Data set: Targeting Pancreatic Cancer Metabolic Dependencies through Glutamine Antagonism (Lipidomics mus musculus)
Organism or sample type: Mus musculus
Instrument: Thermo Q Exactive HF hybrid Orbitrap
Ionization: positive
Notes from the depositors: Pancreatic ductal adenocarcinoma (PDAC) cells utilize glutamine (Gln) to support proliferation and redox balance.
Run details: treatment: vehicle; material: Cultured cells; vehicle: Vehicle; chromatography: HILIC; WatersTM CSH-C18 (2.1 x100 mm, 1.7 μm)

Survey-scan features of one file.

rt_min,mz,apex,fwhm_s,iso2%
15.35,531.4772,2.7e4,13,-
15.35,603.4621,2.4e4,16,-
15.35,560.9496,2.1e4,16,-
15.35,388.2539,1.9e4,71,-
15.35,668.2618,1.6e4,8,-
15.35,624.6401,1.5e4,18,-
15.37,788.6526,1.7e5,7,21
15.37,561.5240,1.3e5,12,-
15.37,784.6213,1.3e5,7,-
15.37,703.5983,1.3e5,4,-
15.37,780.5878,9.6e4,17,-
15.37,762.6367,8.8e4,5,-
15.37,688.5872,6.9e4,5,-
15.37,1097.3025,6.5e4,8,95
15.37,1005.6221,3.8e4,15,-
15.37,802.5704,3.5e4,16,-
15.37,581.5412,3.4e4,11,-
15.37,407.2104,2.6e4,125,-
15.37,420.2786,2.2e4,129,-
15.37,526.4315,1.7e4,91,-
15.37,451.4118,1.5e4,22,-
15.37,538.3981,1.4e4,7,-
15.39,633.4857,1.5e5,5,-
15.39,595.5294,1.3e5,5,-
15.39,1057.2766,9.2e4,8,54
15.39,1056.2759,8.0e4,9,-
15.39,702.4888,6.0e4,5,-
15.39,544.5298,3.7e4,10,-
15.39,806.6064,3.1e4,20,-
15.39,690.1976,2.1e4,10,-
15.39,356.0690,1.8e4,9,-
15.42,659.5011,1.4e5,7,-
15.42,621.5452,8.2e4,6,-
15.42,571.5489,4.6e4,11,-
15.42,540.5349,3.6e4,16,-
15.42,558.4339,1.6e4,8,-
15.42,418.3102,1.6e4,52,-
15.44,1335.3904,1.5e5,4,-
15.44,874.6522,1.0e5,6,-
15.44,800.6166,6.0e4,8,-
15.44,796.5798,2.5e4,14,-
15.44,612.1648,1.4e4,14,-
15.47,596.5613,1.7e5,11,-
15.47,792.6711,1.5e5,5,-
15.47,774.6007,8.8e4,7,-
15.47,782.6060,8.7e4,8,-
15.47,637.5882,8.0e4,10,-
15.47,562.5275,6.3e4,10,-
15.47,744.5905,2.4e4,5,-
15.47,369.1217,1.9e4,10,-
15.49,922.6593,1.5e5,5,-
15.49,917.6417,5.3e4,9,-
15.49,358.2433,2.1e4,244,-
15.51,891.6255,1.0e5,6,-
15.51,842.7190,4.9e4,6,-
15.51,512.5039,1.7e4,14,-
15.51,441.2975,1.7e4,114,-
15.51,593.9423,1.6e4,18,-
15.51,554.3931,1.5e4,105,-
15.51,556.4419,1.4e4,11,-
15.53,625.6228,1.9e5,6,-
15.53,594.5819,1.7e5,6,-
15.53,616.5642,1.3e5,6,-
15.53,746.6072,1.3e5,7,-
15.53,677.5689,1.0e5,6,-
15.53,747.6106,9.9e4,6,-
15.53,896.6433,9.5e4,6,-
15.53,672.6136,5.8e4,5,-
15.53,605.5115,4.2e4,5,-
15.53,597.9369,2.7e4,10,-
15.53,703.5843,2.3e4,10,-
15.53,356.2906,2.2e4,109,-
15.53,478.1779,2.0e4,39,-
15.53,360.3622,1.8e4,9,-
15.53,395.3114,1.6e4,128,-
15.53,393.2905,1.4e4,31,-
15.57,849.6814,6.2e4,5,-
15.57,753.5725,4.0e4,6,-
15.57,600.5562,3.8e4,6,-
15.57,772.6214,2.3e4,10,-
15.57,830.6636,2.1e4,6,-
15.57,768.5876,1.7e4,6,-
15.59,800.6528,1.7e5,7,-
15.59,826.6691,5.4e4,7,-
15.59,684.5689,3.8e4,7,-
15.61,908.6441,9.2e4,5,-
15.61,627.5324,6.7e4,10,-
15.61,622.5773,6.5e4,14,-
15.61,663.6037,3.3e4,12,-
15.61,707.7023,2.8e4,9,-
15.61,658.5509,2.0e4,19,-
15.61,721.7185,1.7e4,9,-
15.63,605.5507,6.4e4,8,-
15.63,541.5192,5.1e4,7,-
15.63,563.5012,4.2e4,11,-
15.65,705.6143,5.9e4,5,-
15.65,868.6758,2.1e4,5,-
15.65,615.4117,1.4e4,18,-
15.68,834.6793,1.5e5,5,-
15.68,812.6975,1.3e5,5,-
15.68,567.5348,1.3e5,6,-
15.68,798.6353,1.1e5,5,-
15.68,589.5167,1.1e5,6,-
15.68,549.5241,4.6e4,5,-
15.68,883.6135,3.4e4,5,-
15.68,712.6087,2.1e4,9,-
15.68,473.3988,1.9e4,30,-
15.70,824.6510,1.9e5,9,-
15.70,631.5274,9.2e4,7,-
15.70,850.6658,8.4e4,8,-
15.70,909.6273,5.4e4,7,-
15.70,593.5506,4.5e4,8,-
15.70,615.5325,2.9e4,9,-
15.70,994.6060,1.7e4,5,-
15.70,586.4655,1.4e4,11,-
15.72,626.5720,1.9e5,7,-
15.72,1368.3824,1.6e5,6,-
15.72,1410.4093,1.5e5,6,85
15.72,1409.4087,1.0e5,6,-
15.72,854.6996,9.0e4,7,-
15.72,622.6135,8.9e4,11,-
15.72,644.5955,6.4e4,9,-
15.72,652.5877,6.1e4,12,-
15.72,696.6502,4.2e4,8,-
15.72,591.5357,3.9e4,11,-
15.72,680.6670,3.5e4,9,-
15.72,935.6431,3.5e4,7,-
15.72,657.5431,3.3e4,12,-
15.72,667.5989,2.7e4,5,-
15.72,584.5612,2.7e4,18,-
15.72,414.2694,2.1e4,35,-
15.72,592.4993,1.6e4,17,-
15.72,737.6149,1.5e4,23,-
15.74,355.0696,1.5e5,8,16
15.74,666.6396,1.3e5,9,-
15.74,1131.2956,1.2e5,7,56
15.74,902.3183,1.2e5,6,55
15.74,1130.2948,1.0e5,7,-
15.74,1172.3220,9.1e4,7,57
15.74,672.5929,7.9e4,4,-
15.74,1171.3219,7.2e4,8,-
15.74,677.5479,5.3e4,6,-
15.74,415.0364,4.6e4,7,-
15.74,618.5800,4.6e4,6,-
15.74,713.6175,2.8e4,8,-
15.74,628.5514,2.6e4,33,-
15.74,815.5868,1.8e4,17,-
15.74,667.6907,1.4e4,9,-
15.74,842.5788,1.4e4,9,-
15.74,408.1367,1.4e4,16,-
15.77,593.5980,1.8e5,8,-
15.77,651.6513,1.7e5,8,11
15.77,780.5879,6.0e4,7,-
15.77,706.6824,5.7e4,9,-
15.77,679.5640,4.1e4,5,-
15.77,680.7026,4.0e4,8,-
15.77,566.5699,3.4e4,14,-
15.77,610.5771,2.5e4,9,-
15.77,502.3737,1.3e4,12,-
15.79,634.6135,1.5e5,5,-
15.79,648.6291,1.3e5,9,9
15.79,692.6666,1.2e5,4,-
15.79,631.5662,1.0e5,6,-
15.79,653.5482,1.0e5,6,-
15.79,648.5932,9.8e4,8,-
15.79,852.6891,8.7e4,5,-
15.79,784.6218,7.6e4,11,-
15.79,689.6194,6.4e4,11,-
15.79,670.6113,6.1e4,9,-
15.79,674.6085,4.8e4,5,-
15.79,694.7184,3.7e4,6,-
15.79,691.4851,2.4e4,9,-
15.79,749.5385,2.4e4,9,-
15.79,806.6031,2.1e4,6,-
15.79,778.5901,2.0e4,16,-
15.79,740.6396,1.6e4,8,-
15.79,389.3045,1.6e4,7,-
15.81,605.5506,1.7e5,5,-
15.81,627.5324,1.4e5,5,-
15.81,656.5952,1.2e5,5,-
15.81,803.6999,1.1e5,5,-
15.81,622.5771,7.8e4,9,-
15.81,616.6028,6.5e4,5,-
15.81,663.6035,5.9e4,4,-
15.81,690.6032,3.5e4,9,-
15.81,363.2890,3.1e4,16,-
15.81,474.2680,2.3e4,163,-
15.83,705.6144,1.2e5,5,-
15.83,667.6712,6.4e4,8,-
15.83,681.6870,6.1e4,8,-
15.83,646.5773,4.5e4,9,-
15.83,602.5485,3.6e4,6,-
15.83,948.6752,3.4e4,5,-
15.83,546.4002,1.5e4,23,-
15.85,786.6376,1.6e5,9,16
15.85,863.6977,1.6e5,5,-
15.85,870.6947,1.4e5,8,14
15.85,782.6035,1.1e5,6,-
15.85,812.6535,3.6e4,7,-
15.85,804.5855,3.6e4,6,-
